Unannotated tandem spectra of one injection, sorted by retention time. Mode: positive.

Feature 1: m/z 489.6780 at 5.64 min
#m/z  height
268.0961  26
269.1012  3
280.0665  4
298.0760  2
305.0807  12
314.0880  11
315.0895  3
316.0874  2
319.0958  30
320.1001  3
328.1021  30
329.1048  3
333.1120  100
334.1155  10
335.1115  2
342.1175  59
343.1203  7
344.1158  2
370.0959  4
489.6796  16

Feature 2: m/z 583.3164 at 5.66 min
#m/z  height
268.0961  20
269.0992  3
270.1845  100
271.1877  18
314.1385  4

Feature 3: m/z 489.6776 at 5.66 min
#m/z  height
268.0959  30
269.0981  7
280.0640  4
298.0759  4
305.0807  13
314.0862  17
319.0963  33
328.1011  32
329.1075  3
333.1113  100
334.1151  11
335.1093  2
342.0650  2
342.1168  73
343.1213  6
370.0978  4
388.1068  2
489.6772  15

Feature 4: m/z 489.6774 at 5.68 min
#m/z  height
268.0961  46
269.1006  6
280.0651  5
298.0760  6
299.0775  2
305.0811  13
314.0863  25
315.0825  3
316.0863  4
319.0961  46
320.0996  4
328.1018  39
329.1075  2
333.1114  100
334.1143  13
335.1113  2
342.0668  3
342.1168  80
343.1213  8
344.1129  3
370.0969  9
371.1004  3
388.1071  5
389.1089  2
412.1063  2
489.6783  13

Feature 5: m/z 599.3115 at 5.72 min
#m/z  height
259.1573  4
260.1622  3
268.0978  13
269.0999  3
284.1663  7
286.1790  100
287.1830  24
310.1083  5
314.1398  4
314.2089  2
315.1414  3
334.1047  4
336.1205  11
337.1269  7
338.1298  9
436.2445  2
509.2799  2
553.2733  3
597.3676  2
599.3112  3

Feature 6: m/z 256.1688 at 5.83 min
#m/z  height
130.0645  4
146.0599  12
158.0600  3
159.0676  100
160.0746  5
168.0809  7
172.0749  40
173.0823  5
174.0544  7
175.0621  22
184.0749  43
185.0822  34
186.0542  60
186.0901  11
188.0693  10
189.0781  3
198.0913  4
200.0696  7
201.0790  3
202.0858  4
256.1689  72

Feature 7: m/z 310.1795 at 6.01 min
#m/z  height
129.0694  4
130.0634  4
156.0833  3
158.0605  45
159.0663  16
159.0844  3
160.0760  4
172.0760  8
174.0559  4
175.0634  5
176.0674  6
183.0658  4
184.0756  58
185.0796  15
186.0549  100
187.0599  7
198.0873  4
200.0678  5
201.0783  7
202.0838  9
210.0795  6
211.0634  3
211.0888  4
212.1107  3
224.1084  3
226.1246  3
236.1096  5
310.1797  19

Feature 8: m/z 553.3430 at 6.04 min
#m/z  height
268.1688  100
269.1719  19
270.1845  28
271.1891  5
286.1794  91
287.1824  17
288.1875  2
290.1532  2

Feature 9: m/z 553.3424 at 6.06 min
#m/z  height
268.1688  100
269.1724  18
270.1847  25
271.1882  4
284.1641  3
286.1791  90
287.1839  17
290.1503  2

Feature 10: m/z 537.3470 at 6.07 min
#m/z  height
268.1690  100
269.1722  22
270.1843  34
271.1880  6

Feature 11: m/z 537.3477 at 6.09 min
#m/z  height
268.1693  100
269.1721  23
270.1844  73
271.1878  12
490.1408  3

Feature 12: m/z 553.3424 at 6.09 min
#m/z  height
268.1691  64
269.1725  13
270.1844  46
271.1881  5
284.1646  3
286.1799  100
287.1833  19

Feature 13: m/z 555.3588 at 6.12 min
#m/z  height
132.0111  2
147.1175  3
159.0680  2
161.0754  2
183.0667  3
184.0746  3
227.1185  2
244.1698  4
260.1651  4
264.0564  4
268.1685  91
269.1741  17
270.1846  57
271.1869  8
272.1906  3
284.1654  7
286.1799  100
287.1836  20
288.1859  3
290.1508  11
292.1673  2
294.1847  6
296.1977  4
336.1186  3

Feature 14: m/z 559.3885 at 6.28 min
#m/z  height
270.1843  36
271.1876  9
272.2000  100
273.2033  17
274.2070  2
288.1949  90
289.1982  17

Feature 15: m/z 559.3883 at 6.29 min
#m/z  height
270.1846  44
271.1875  10
272.1998  100
273.2033  20
288.1950  97
289.1981  17
290.2015  2

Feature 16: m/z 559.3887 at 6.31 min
#m/z  height
270.1842  45
271.1878  10
272.1999  100
273.2029  18
288.1951  96
289.1982  18
290.2028  3
292.1664  6
294.1808  3

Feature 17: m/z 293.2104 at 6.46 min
#m/z  height
81.0695  2
130.0645  3
135.1205  2
159.0674  100
159.1174  2
160.0730  6
172.0760  15
183.0675  15
184.0747  45
185.0840  26
186.0877  4
196.0754  9
197.0809  4
198.0913  8
199.0982  5
209.0830  4
209.1162  2
211.0971  4
224.1055  4
236.1041  6
237.1124  4
250.1893  3
266.1573  2
267.1540  3
293.2122  9

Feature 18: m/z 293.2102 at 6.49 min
#m/z  height
85.0317  7
95.0852  12
105.0798  5
135.0867  7
137.1049  8
145.0545  11
149.1008  8
158.0619  13
159.0685  100
160.0696  16
168.0798  8
172.0753  19
173.0720  9
183.0676  14
184.0761  48
185.0825  48
186.0853  6
196.0768  21
198.0855  6
210.0878  16
211.0992  9
212.1017  6
226.1290  7
233.0712  7
236.1028  11
237.1190  9
258.0888  6
293.2098  20

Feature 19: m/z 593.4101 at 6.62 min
#m/z  height
185.0835  5
296.2006  100
297.2043  20
298.2157  84
299.2201  15

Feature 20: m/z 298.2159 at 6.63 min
#m/z  height
158.0594  1
159.0679  39
160.0728  5
168.0803  2
169.0841  1
172.0751  28
173.0816  8
184.0752  12
185.0811  15
186.0875  9
187.0918  1
198.0910  2
199.0984  1
200.1068  1
296.2005  1
298.2161  100

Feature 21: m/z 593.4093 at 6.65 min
#m/z  height
296.2002  24
297.2043  5
298.2158  100
299.2198  17

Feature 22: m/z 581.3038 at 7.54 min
#m/z  height
184.0719  3
189.1144  3
210.0821  3
212.0927  3
226.0738  2
258.1489  4
260.1671  3
268.0963  13
268.1686  100
269.1738  19
270.1754  4
284.1654  3
285.1662  2
286.1776  2
314.1336  3
326.2480  8
371.1761  72
372.1793  24
373.1837  3
469.2825  3
525.8986  4
535.2587  2
536.2615  4
579.3107  3
579.3414  3
581.3006  10

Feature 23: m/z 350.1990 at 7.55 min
#m/z  height
98.9758  3
139.1181  3
142.9342  2
159.0667  8
163.1539  3
173.1361  3
182.0838  12
183.0895  3
184.0744  3
197.0701  9
198.0916  4
199.0993  6
209.0655  3
210.0777  100
211.0845  23
212.0907  4
221.1121  3
221.7939  2
223.0847  8
223.1238  5
236.0945  25
243.2090  2
251.1175  17
261.2207  3
279.1134  16
335.1751  8
336.1821  4
350.1985  54

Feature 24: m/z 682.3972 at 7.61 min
#m/z  height
135.1196  4
164.9227  3
181.1592  3
184.0733  6
198.0899  3
214.0833  5
226.0866  19
252.0657  69
253.0699  7
270.0798  5
272.0950  3
286.1837  3
293.1181  3
298.1074  28
299.1122  6
300.1243  34
301.1290  6
326.1045  5
339.2899  42
340.2949  9
344.1145  32
345.1166  4
354.0667  3
399.2232  6
418.1532  4
608.3584  5
654.3976  3
682.3950  100

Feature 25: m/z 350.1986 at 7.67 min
#m/z  height
81.0185  3
104.9975  3
159.0688  15
172.0748  12
173.0833  5
182.0830  13
183.0820  3
184.0747  6
185.0828  3
197.0690  9
198.0888  3
210.0778  100
210.9639  3
211.0831  21
212.0936  4
223.0836  3
223.1220  3
233.1080  3
236.0941  22
251.1179  16
252.1233  5
265.0973  3
279.1130  16
280.1185  6
309.2067  7
335.1772  17
336.1786  9
350.1985  53

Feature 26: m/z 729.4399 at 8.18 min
#m/z  height
121.0669  1
184.0728  8
211.0899  1
239.1625  4
260.1691  1
276.1606  1
286.1843  1
315.1060  15
316.1072  2
333.1169  4
375.2575  1
385.2226  1
437.3231  17
438.3307  5
439.3359  1
531.2804  8
532.2806  1
559.3093  1
583.3818  8
584.3846  3
589.5226  2
591.5372  2
592.5370  1
614.4697  1
625.3962  1
727.3783  1
727.5015  1
729.4395  100

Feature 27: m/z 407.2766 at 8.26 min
#m/z  height
81.0700  10
109.1044  10
119.0881  10
121.1007  9
131.0851  16
133.1033  12
141.0682  8
142.9431  10
143.0853  14
145.1008  8
159.1147  15
169.0995  18
173.1311  21
183.1155  8
184.0737  9
187.1475  12
210.0766  15
211.1302  21
215.1785  9
236.0926  11
271.2430  11
293.1294  13
295.2398  17
296.2444  12
311.8391  16
313.2500  21
405.3026  8
407.2747  100

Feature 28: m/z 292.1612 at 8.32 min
#m/z  height
159.0681  100
160.0754  4
163.0977  4
164.1022  2
165.0688  5
172.0749  3
173.0825  11
177.0675  2
184.0761  3
189.1131  4
221.1315  6
227.1091  2
235.1482  2
236.1051  2
241.1270  2
255.1249  6
256.1516  8
278.1462  4
292.1624  16

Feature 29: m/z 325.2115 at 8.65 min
#m/z  height
94.0641  31
95.0868  24
97.0308  24
98.9829  47
107.0858  26
121.0980  22
134.1060  27
146.0302  51
149.1352  26
159.0641  25
172.0751  44
175.1449  27
186.2206  100
187.0044  25
190.0303  34
196.0765  23
198.0908  38
204.1462  20
209.0772  24
210.0783  41
223.9792  33
253.0830  20
265.0050  28
279.1315  30
306.2191  24
325.2123  62

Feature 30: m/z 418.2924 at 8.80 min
#m/z  height
121.1017  6
132.1026  7
135.0575  7
137.0593  6
137.1439  8
145.0744  6
149.1354  6
150.0751  6
152.0875  6
157.0807  9
167.1437  7
174.0818  6
185.0824  6
191.0084  7
210.0786  17
216.1049  11
236.0943  13
240.0270  8
260.1111  7
275.1035  8
297.1355  6
306.1698  12
321.1485  8
331.1969  6
335.2491  6
376.2665  6
414.0440  7
418.2903  100

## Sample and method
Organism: Pseudomonas aeruginosa
MS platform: impact
Preparation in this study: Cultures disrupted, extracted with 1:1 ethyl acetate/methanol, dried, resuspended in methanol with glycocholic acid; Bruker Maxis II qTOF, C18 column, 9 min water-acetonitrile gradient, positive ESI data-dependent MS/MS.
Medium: Romling artificial sputum medium
Porcine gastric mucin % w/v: 0.5
Time: 72 h
Strain: PAO1
Setting: static 24-well plate, 37 C
Project: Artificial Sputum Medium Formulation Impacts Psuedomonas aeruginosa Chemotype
